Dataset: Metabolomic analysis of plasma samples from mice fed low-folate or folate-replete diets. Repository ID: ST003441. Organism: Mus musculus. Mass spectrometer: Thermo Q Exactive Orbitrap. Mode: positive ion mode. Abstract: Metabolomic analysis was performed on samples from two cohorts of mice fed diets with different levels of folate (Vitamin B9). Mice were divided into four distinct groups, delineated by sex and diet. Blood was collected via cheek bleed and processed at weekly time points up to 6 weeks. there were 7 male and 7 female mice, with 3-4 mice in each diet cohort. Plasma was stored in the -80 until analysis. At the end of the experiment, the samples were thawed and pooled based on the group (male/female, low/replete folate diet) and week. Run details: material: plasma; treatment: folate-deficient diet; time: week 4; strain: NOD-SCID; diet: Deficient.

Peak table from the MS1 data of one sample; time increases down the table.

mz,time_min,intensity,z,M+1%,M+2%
212.179,0.16,8.4e4,-,-,-
103.087,0.18,4.4e5,-,-,-
135.097,0.18,6.0e4,-,-,-
96.044,0.18,4.9e4,-,-,-
469.938,0.20,4.5e4,-,-,-
140.107,0.32,4.4e4,-,-,-
211.144,0.36,4.9e4,-,-,-
295.166,0.36,4.4e4,-,-,-
392.960,0.38,4.8e4,-,-,-
212.081,0.40,1.2e5,-,-,-
123.067,0.42,4.6e4,-,-,-
85.076,0.48,4.9e5,-,-,-
185.154,0.48,4.4e4,-,-,-
181.122,0.50,5.2e4,-,-,-
212.115,0.50,4.7e4,-,-,-
212.174,0.54,8.6e4,-,-,-
135.097,0.56,6.7e4,-,-,-
161.082,0.56,4.9e4,-,-,-
280.121,0.56,4.6e4,-,-,-
237.123,0.60,4.4e4,-,-,-
145.979,0.62,5.1e4,-,-,-
71.085,0.62,5.0e4,-,-,-
212.060,0.62,4.2e4,-,-,-
238.199,0.64,1.1e5,-,-,-
119.082,0.64,5.8e4,-,-,-
390.964,0.67,4.9e4,-,-,-
358.162,0.69,4.6e4,-,-,-
230.118,0.73,4.3e4,-,-,-
222.113,0.79,4.7e4,-,-,-
111.092,0.83,1.5e5,-,-,-
135.097,0.83,7.7e4,-,-,-
139.098,0.83,5.9e4,-,-,-
212.079,0.83,5.8e4,-,-,-
200.128,0.83,5.8e4,-,-,-
181.109,0.83,4.5e4,-,-,-
198.149,0.91,4.5e4,-,-,-
103.955,0.93,2.3e5,-,-,-
164.093,0.93,4.3e4,-,-,-
258.153,0.95,4.2e4,-,-,-
591.922,0.99,6.0e4,-,-,-
469.938,0.99,4.4e4,-,-,-
212.178,1.01,1.1e5,-,-,-
212.075,1.01,4.5e4,-,-,-
150.091,1.03,4.5e4,-,-,-
103.087,1.07,3.4e5,-,-,-
119.082,1.07,1.1e5,-,-,-
111.092,1.07,9.8e4,-,-,-
153.114,1.07,8.2e4,-,-,-
167.093,1.07,6.0e4,-,-,-
139.098,1.07,4.7e4,-,-,-
135.067,1.07,4.4e4,-,-,-
71.085,1.11,5.7e4,-,-,-
123.081,1.11,5.1e4,-,-,-
146.081,1.13,5.0e4,-,-,-
232.118,1.13,4.5e4,-,-,-
318.170,1.17,4.4e4,-,-,-
147.984,1.19,7.8e4,-,-,-
182.118,1.19,6.0e4,-,-,-
209.154,1.19,5.2e4,-,-,-
196.170,1.19,4.3e4,-,-,-
207.088,1.21,5.3e4,-,-,-
291.170,1.21,4.3e4,-,-,-
211.097,1.21,4.3e4,-,-,-
172.072,1.23,1.4e5,-,-,-
111.092,1.23,1.4e5,-,-,-
71.085,1.23,5.4e4,-,-,-
153.077,1.23,5.1e4,-,-,-
318.938,1.23,4.8e4,-,-,-
103.087,1.25,3.5e5,-,-,-
151.098,1.25,1.8e5,-,-,-
153.114,1.25,1.4e5,-,-,-
176.093,1.25,6.6e4,-,-,-
331.201,1.25,5.9e4,-,-,-
248.164,1.25,4.8e4,-,-,-
105.954,1.27,1.2e5,-,-,-
199.217,1.27,7.0e4,-,-,-
114.055,1.29,5.0e4,-,-,-
230.118,1.31,4.5e4,-,-,-
211.181,1.33,9.4e4,-,-,-
135.096,1.37,7.0e4,-,-,-
448.350,1.37,4.3e4,-,-,-
182.085,1.39,1.2e5,-,-,-
135.097,1.39,6.6e4,-,-,-
147.081,1.39,5.7e4,-,-,-
248.150,1.39,4.8e4,-,-,-
234.185,1.39,4.7e4,-,-,-
237.911,1.43,9.6e4,-,-,-
195.138,1.43,5.4e4,-,-,-
211.144,1.43,4.7e4,-,-,-
278.248,1.43,4.7e4,-,-,-
251.185,1.43,4.3e4,-,-,-
123.964,1.47,1.3e5,-,-,-
859.530,1.51,2.9e5,-,-,-
603.534,1.51,2.6e5,-,-,-
626.522,1.51,2.3e5,-,-,-
90.064,1.51,2.1e5,-,-,-
92.508,1.53,3.8e5,-,-,-
625.517,1.53,3.2e5,-,-,-
643.969,1.53,2.8e5,-,-,-
753.062,1.53,2.8e5,-,-,-
